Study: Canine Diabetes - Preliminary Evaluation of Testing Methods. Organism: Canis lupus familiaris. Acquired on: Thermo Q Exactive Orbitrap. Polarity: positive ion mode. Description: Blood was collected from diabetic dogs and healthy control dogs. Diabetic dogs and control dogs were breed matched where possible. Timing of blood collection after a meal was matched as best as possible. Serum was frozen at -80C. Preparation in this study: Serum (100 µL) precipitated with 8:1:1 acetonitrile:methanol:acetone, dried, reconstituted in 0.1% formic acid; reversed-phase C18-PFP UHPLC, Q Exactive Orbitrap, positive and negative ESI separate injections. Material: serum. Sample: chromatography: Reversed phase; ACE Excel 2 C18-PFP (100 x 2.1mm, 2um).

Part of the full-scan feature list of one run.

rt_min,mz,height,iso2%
0.75,296.0652,7.1e5,-
0.75,218.1494,6.8e5,-
0.75,271.1387,3.5e5,-
0.75,252.1070,3.1e5,-
0.75,177.1229,8.2e5,-
0.75,212.1022,1.9e5,-
0.75,175.0821,4.2e5,-
0.75,376.0834,2.8e5,-
0.75,78.0662,2.5e5,-
0.75,446.1584,2.1e5,-
0.75,233.1490,2.1e5,-
0.76,205.1542,1.1e6,-
0.76,154.1335,5.4e5,-
0.76,309.1283,3.3e5,-
0.76,263.1107,2.9e5,-
0.76,334.1035,2.8e5,-
0.76,120.1019,1.1e6,-
0.76,302.1337,4.2e5,-
0.76,102.0660,3.4e5,-
0.76,214.0582,1.3e6,9
0.76,170.0420,1.2e6,-
0.76,220.1051,7.0e5,-
0.76,178.1069,3.9e5,-
0.76,210.9674,3.8e5,-
0.76,93.0545,3.0e5,-
0.76,255.0272,2.5e5,-
0.76,175.0710,1.9e5,-
0.77,331.0976,7.6e5,-
0.77,363.1299,5.3e5,-
0.77,325.0541,2.8e5,-
0.77,194.9952,2.4e5,-
0.77,192.0237,2.2e5,-
0.77,262.0153,1.8e5,-
0.77,205.0239,4.3e5,-
0.77,235.1396,1.0e6,-
0.77,315.1628,8.0e5,-
0.77,373.1793,3.4e5,-
0.77,173.0552,2.8e5,-
0.77,375.0606,2.6e5,-
0.77,292.1494,2.5e5,-
